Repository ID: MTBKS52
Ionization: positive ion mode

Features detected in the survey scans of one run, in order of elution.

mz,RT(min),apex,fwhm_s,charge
211.943,0.08,4.1e0,6,-
156.970,0.10,1.8e1,3,-
154.971,0.11,1.3e1,8,-
154.963,0.14,1.0e1,3,-
140.994,0.14,6.7e0,5,-
242.892,0.14,3.0e0,6,-
135.950,0.14,1.3e1,8,-
112.018,0.14,6.1e0,5,-
152.956,0.14,5.1e0,3,-
306.884,0.15,6.1e0,4,-
102.017,0.16,1.1e1,7,-
260.880,0.16,2.0e0,4,-
186.962,0.17,4.9e1,5,-
143.959,0.17,2.3e1,5,-
139.030,0.18,2.1e1,7,-
139.964,0.18,1.1e1,5,-
184.994,0.18,1.0e1,4,-
111.028,0.19,2.7e1,6,-
119.051,0.19,4.1e0,7,-
112.027,0.19,4.1e0,5,-
111.970,0.19,3.0e0,5,-
471.263,0.20,2.0e0,4,-
508.676,0.21,2.0e0,5,-
111.024,0.22,2.1e1,3,-
145.926,0.23,1.6e1,6,-
131.968,0.23,6.1e0,5,-
128.951,0.24,2.2e1,4,-
118.941,0.25,8.1e0,7,-
139.024,0.29,1.6e1,4,-
156.962,0.29,7.7e0,3,-
139.974,0.30,1.4e1,4,-
256.907,0.30,3.0e0,3,-
112.029,0.31,4.1e0,5,-
106.983,0.31,2.0e0,3,-
117.938,0.32,1.8e1,13,-
107.953,0.32,5.3e0,8,-
274.870,0.32,2.0e0,4,-
111.034,0.33,2.4e1,8,-
186.961,0.34,5.6e1,8,-
102.019,0.34,6.1e0,4,-
130.971,0.35,6.9e1,4,-
143.961,0.36,3.3e1,11,-
149.954,0.36,1.8e1,8,-
236.933,0.36,8.3e0,5,-
208.954,0.36,5.1e0,3,-
118.946,0.37,1.3e1,5,-
191.934,0.37,5.1e0,3,-
241.875,0.38,9.6e0,4,-
119.054,0.38,7.4e0,4,-
116.976,0.38,4.1e0,4,-
157.030,0.39,6.3e0,4,-
115.109,0.39,3.0e0,4,-
144.980,0.41,4.1e0,6,-
135.939,0.41,1.5e1,6,-
142.958,0.41,1.1e1,6,-
151.942,0.41,5.5e0,7,-
135.973,0.41,4.8e0,4,-
102.015,0.41,4.1e0,3,-
130.969,0.42,6.3e1,4,-
113.966,0.43,3.1e1,4,-
111.030,0.43,3.0e1,6,-
500.744,0.43,2.0e0,5,-
137.078,0.44,4.1e0,4,-
129.973,0.44,4.1e0,5,-
102.027,0.46,5.1e0,5,-
129.056,0.46,5.1e0,4,-
160.963,0.47,3.0e0,5,-
111.024,0.47,1.7e1,7,-
118.941,0.48,1.4e1,5,-
210.919,0.48,1.1e1,2,-
112.022,0.49,3.0e0,5,-
120.010,0.49,3.0e0,5,-
149.038,0.51,3.0e0,5,-
100.518,0.51,2.0e0,8,-
107.945,0.52,5.1e0,4,-
147.068,0.52,5.1e0,5,-
158.005,0.52,1.8e1,4,-
175.059,0.52,6.1e0,4,-
114.998,0.52,5.1e0,4,-
107.069,0.52,4.1e0,3,-
185.925,0.52,2.0e0,5,-
118.949,0.57,1.3e1,5,-
119.052,0.57,1.0e1,5,-
101.047,0.57,9.1e0,6,-
118.943,0.58,1.1e1,4,-
107.948,0.60,9.1e0,4,-
102.009,0.60,7.1e0,4,-
128.947,0.61,2.3e1,5,-
152.959,0.62,6.1e0,3,-
106.992,0.62,5.1e0,5,-
147.940,0.62,4.1e0,2,-
140.997,0.63,1.1e1,5,-
135.935,0.64,5.6e0,5,-
160.984,0.65,6.1e0,4,-
100.027,0.70,3.8e1,3,-
529.865,0.70,2.5e1,4,-
123.047,0.71,4.4e1,4,-
243.011,0.71,2.8e1,4,-
145.942,0.71,2.6e1,3,-
153.036,0.72,6.3e1,4,-
269.954,0.72,4.5e1,4,-
149.957,0.74,4.6e1,3,-
866.592,0.79,8.7e1,3,-
120.066,0.85,5.8e1,3,-
177.064,0.87,6.8e1,4,-
114.968,0.87,1.1e1,3,-
134.049,0.93,5.2e1,7,-
120.069,0.94,2.7e1,5,-
776.125,0.96,6.0e1,3,-
397.045,0.96,2.5e1,4,-
1543.266,0.97,3.7e1,3,-
573.056,1.00,2.5e1,6,-
487.019,1.00,1.4e1,5,-
101.029,1.02,1.8e1,3,-
157.014,1.06,5.2e1,6,-
265.025,1.06,3.0e1,8,-
133.065,1.07,1.8e1,5,-
101.053,1.07,1.2e1,5,-
102.057,1.07,1.5e1,6,-
113.963,1.07,1.3e1,3,-
147.077,1.08,4.2e1,5,-
111.034,1.08,2.1e1,4,-
286.910,1.08,1.2e1,2,-
146.098,1.11,1.0e1,2,-
322.974,1.12,6.6e1,5,-
269.011,1.12,9.5e0,4,-
139.045,1.12,3.7e1,4,-
231.966,1.13,2.0e1,5,-
175.023,1.13,1.4e1,4,-
143.030,1.14,9.1e0,6,-
364.973,1.16,2.8e1,4,-
433.993,1.18,8.1e0,3,-
178.049,1.18,2.2e1,4,-
113.973,1.18,1.6e1,4,-
116.073,1.18,1.5e1,3,-
265.005,1.18,1.3e1,7,-
175.045,1.19,2.1e1,3,-
143.035,1.20,8.1e0,4,-
126.974,1.21,5.1e0,4,-
113.968,1.24,2.1e1,4,-
185.945,1.25,7.1e0,6,-
278.968,1.25,5.1e0,5,-
134.051,1.26,1.1e1,2,-
234.979,1.27,6.1e0,4,-
148.062,1.28,4.3e1,3,-
115.036,1.28,5.3e0,3,-
143.963,1.29,1.7e1,2,-
130.967,1.34,3.2e1,9,-
127.041,1.34,1.5e1,4,-
370.103,1.34,1.3e1,4,-
141.963,1.34,8.7e1,18,-
495.021,1.34,1.3e1,4,-
101.048,1.34,8.8e0,3,-
157.023,1.35,1.8e1,7,-
200.992,1.36,6.1e0,3,-
185.966,1.37,1.3e1,3,-
234.926,1.37,5.1e0,3,-
113.968,1.40,2.1e1,6,-
285.982,1.41,7.1e0,4,-
104.054,1.42,2.4e1,3,-
128.950,1.43,1.3e1,3,-
101.034,1.44,9.3e0,3,-
142.967,1.45,1.5e1,3,-
158.004,1.45,6.1e0,5,-
251.069,1.45,5.6e1,5,-
463.995,1.46,2.5e1,4,-
564.978,1.46,1.4e1,4,-
143.037,1.47,6.4e1,4,-
261.065,1.47,2.7e1,10,-
455.001,1.47,8.1e0,3,-
137.068,1.48,6.1e0,5,-
113.025,1.49,8.1e1,4,-
322.084,1.49,7.3e1,4,-
450.977,1.50,7.3e1,5,-
337.596,1.50,3.5e1,3,-
150.077,1.50,1.7e1,4,-
589.086,1.50,1.6e1,4,-
111.011,1.51,5.7e1,3,-
115.042,1.51,8.1e0,3,-
147.032,1.51,6.3e1,6,-
335.946,1.52,6.7e1,3,-
202.958,1.53,2.1e1,5,-
188.096,1.53,1.6e1,4,-
139.964,1.53,6.6e0,3,-
323.057,1.55,7.1e0,5,-
185.959,1.56,7.6e0,6,-
114.976,1.56,1.4e1,4,-
145.047,1.56,3.0e0,5,-
130.973,1.60,4.0e1,4,-
101.052,1.62,6.2e0,6,-
544.007,1.62,3.0e0,3,-
111.025,1.62,2.7e1,5,-
261.057,1.64,1.0e1,5,-
130.968,1.65,4.5e1,6,-
121.065,1.65,2.0e1,6,-
322.587,1.65,2.0e1,5,-
113.968,1.65,1.7e1,3,-
163.954,1.66,6.1e0,4,-
184.989,1.67,7.6e0,3,-
117.946,1.67,9.1e0,5,-
182.084,1.68,3.6e1,4,-
128.970,1.68,1.6e1,4,-
121.069,1.69,2.3e1,3,-
130.059,1.69,8.1e0,3,-
261.107,1.71,1.4e1,4,-
643.241,1.71,6.1e0,3,-
142.960,1.72,7.7e0,4,-
143.967,1.73,2.2e1,4,-
396.045,1.73,1.2e1,3,-
107.075,1.75,7.1e0,3,-
184.986,1.76,8.0e0,5,-
185.939,1.76,5.1e0,3,-
289.972,1.77,6.1e0,4,-
149.956,1.78,8.1e0,9,-
148.060,1.78,1.4e1,4,-
142.956,1.81,8.0e0,5,-
323.093,1.83,1.3e1,4,-
202.953,1.84,2.8e1,5,-
142.951,1.84,9.1e0,4,-
215.007,1.84,9.1e0,3,-
100.510,1.84,6.1e0,4,-
130.968,1.84,4.5e1,4,-
111.029,1.84,2.7e1,8,-
148.071,1.86,9.1e0,6,-
166.068,1.88,4.5e1,3,-
119.052,1.88,2.1e1,5,-
307.974,1.88,2.1e1,3,-
147.053,1.89,2.2e1,5,-
213.981,1.89,7.9e1,3,-
113.967,1.90,3.3e1,7,-
221.075,1.91,1.5e1,3,-
147.065,1.94,5.1e0,3,-
114.971,1.96,1.3e1,2,-
121.068,1.97,2.4e1,4,-
101.038,1.97,1.6e1,5,-
139.981,1.97,8.1e0,6,-
202.952,2.00,2.1e1,3,-
193.939,2.00,8.1e0,4,-
185.949,2.00,5.1e0,6,-
517.214,2.02,4.1e0,5,-
133.107,2.05,7.9e1,4,-
152.060,2.05,5.8e1,2,-
249.043,2.05,1.4e1,6,-
153.945,2.06,4.4e0,3,-
130.970,2.08,6.0e1,15,-
114.982,2.08,8.1e0,6,-
141.963,2.11,8.0e1,27,-
113.968,2.14,3.5e1,3,-
140.995,2.14,6.1e0,4,-
110.013,2.15,8.1e0,5,-
158.002,2.16,2.4e1,4,-
123.045,2.16,8.1e0,3,-
165.062,2.18,8.1e0,3,-
130.006,2.20,1.0e1,5,-
128.952,2.24,2.7e1,10,-
307.081,2.26,1.1e1,4,-
234.961,2.26,5.1e0,3,-
166.073,2.29,7.1e0,4,-
210.921,2.30,9.1e0,6,-
140.058,2.32,1.3e1,5,-
102.093,2.32,6.1e0,3,-
208.935,2.33,3.7e0,2,-
130.970,2.33,6.8e1,6,-
113.966,2.33,4.1e1,14,-
100.505,2.34,7.0e0,3,-
202.955,2.35,1.7e1,4,-
203.047,2.35,5.1e0,5,-
111.024,2.36,4.3e1,14,-
130.010,2.36,1.1e1,4,-
153.963,2.36,3.3e0,3,-
271.067,2.38,3.0e1,5,-
111.978,2.39,1.2e1,6,-
158.007,2.40,2.6e1,5,-
101.096,2.41,4.1e0,5,-
143.962,2.42,1.3e1,4,-
149.957,2.42,1.1e1,4,-
139.971,2.42,8.2e0,5,-
101.049,2.43,1.4e1,5,-
114.978,2.44,1.4e1,5,-
112.013,2.46,1.7e1,7,-
156.966,2.46,1.6e1,8,-
100.507,2.46,1.0e1,2,-
101.043,2.47,1.3e1,8,-
207.978,2.47,4.1e0,4,-
236.946,2.48,1.2e1,6,-
112.019,2.50,1.3e1,5,-
129.030,2.53,5.3e0,6,-
139.027,2.54,2.1e1,8,-
102.014,2.54,1.1e1,10,-
102.104,2.54,7.1e0,4,-
149.052,2.55,1.4e1,4,-
452.170,2.56,7.3e1,2,-
143.968,2.57,9.2e0,8,-
141.966,2.59,6.5e1,3,-
139.030,2.60,1.8e1,5,-
102.017,2.62,1.3e1,5,-
113.970,2.65,3.4e1,9,-
169.067,2.66,8.1e0,5,-
137.059,2.66,7.1e0,5,-
117.926,2.66,5.1e0,3,-
140.955,2.66,5.1e0,5,-
249.977,2.66,4.1e0,3,-
112.022,2.66,1.7e1,3,-
159.960,2.68,1.0e1,4,-
154.968,2.68,5.9e0,2,-
115.976,2.69,4.1e0,5,-
101.044,2.70,1.3e1,3,-
139.027,2.71,2.0e1,5,-
202.944,2.71,1.1e1,4,-
111.026,2.71,4.4e1,6,-
308.091,2.72,5.0e1,4,-
114.069,2.73,3.4e0,4,-
158.014,2.74,3.5e1,5,-
172.016,2.75,8.7e0,5,-
130.971,2.77,8.3e1,26,-
112.964,2.77,8.5e0,7,-
158.081,2.80,1.0e1,4,-
113.968,2.81,4.8e1,5,-
156.967,2.82,1.9e1,8,-
102.094,2.85,7.1e0,9,-
339.085,2.86,1.8e1,4,-
182.980,2.88,1.7e1,4,-
185.991,2.89,5.1e0,4,-
141.965,2.91,5.9e1,7,-
560.062,2.92,3.0e0,2,-
102.009,2.93,5.1e0,5,-
130.966,2.94,5.5e1,4,-
145.937,2.94,1.4e1,4,-
111.024,2.95,5.0e1,17,-
128.958,2.95,3.2e1,6,-
125.980,2.95,6.1e0,6,-
202.956,2.96,1.9e1,3,-
139.025,2.96,1.8e1,5,-
165.984,2.97,5.1e0,4,-
140.979,2.99,9.1e0,4,-
129.028,2.99,6.1e0,4,-
182.966,2.99,1.4e1,4,-
101.045,2.99,9.7e0,5,-
107.069,2.99,6.1e0,4,-
158.011,3.01,2.8e1,5,-
112.018,3.03,2.3e1,5,-
114.967,3.03,7.8e0,4,-
208.957,3.04,9.1e0,6,-
275.886,3.04,4.1e0,4,-
111.980,3.06,9.1e0,5,-
185.006,3.06,8.4e0,5,-
101.057,3.06,8.1e0,5,-
158.005,3.12,3.1e1,6,-
110.018,3.12,1.6e1,3,-
145.931,3.12,1.5e1,3,-
141.961,3.15,5.7e1,7,-
143.968,3.16,9.1e0,4,-
184.995,3.17,1.6e1,4,-
114.969,3.18,1.0e1,3,-
130.071,3.18,8.1e0,4,-
172.976,3.18,3.0e0,5,-
101.049,3.19,9.0e0,5,-
137.073,3.19,4.2e0,4,-
301.120,3.20,3.0e0,6,-
111.516,3.21,6.1e0,4,-
172.967,3.21,3.0e0,3,-
158.007,3.24,3.2e1,8,-
236.950,3.26,7.1e0,3,-
171.993,3.26,1.7e1,3,-
110.018,3.29,2.1e1,4,-
186.958,3.30,4.4e1,8,-
139.973,3.30,6.1e0,6,-
195.084,3.31,1.0e1,4,-
141.963,3.32,4.9e1,6,-
202.958,3.33,1.2e1,4,-
101.059,3.34,6.1e0,5,-
173.000,3.34,4.1e0,6,-
137.069,3.34,3.0e0,6,-
147.041,3.35,6.1e0,4,-
130.969,3.36,6.4e1,10,-
142.982,3.37,6.7e0,4,-
176.970,3.37,6.1e0,4,-
129.030,3.37,9.3e0,8,-
145.079,3.39,1.0e1,6,-
625.174,3.41,1.9e1,3,-
295.188,3.42,4.1e0,5,-
126.970,3.42,4.1e0,6,-
100.507,3.44,1.1e1,4,-
153.964,3.45,6.3e0,3,-
158.005,3.47,3.5e1,4,-
114.977,3.47,8.1e0,5,-
128.949,3.48,2.5e1,5,-
115.971,3.48,7.1e0,3,-
114.972,3.49,1.2e1,6,-
141.963,3.50,5.8e1,12,-
112.016,3.51,2.5e1,4,-
126.967,3.52,5.1e0,7,-
158.007,3.53,4.0e1,5,-
130.968,3.54,5.7e1,3,-
110.018,3.54,2.6e1,8,-
381.078,3.55,1.1e1,3,-
102.025,3.56,8.1e0,3,-
149.946,3.58,1.1e1,8,-
186.959,3.59,4.6e1,5,-
675.111,3.60,1.7e1,3,-
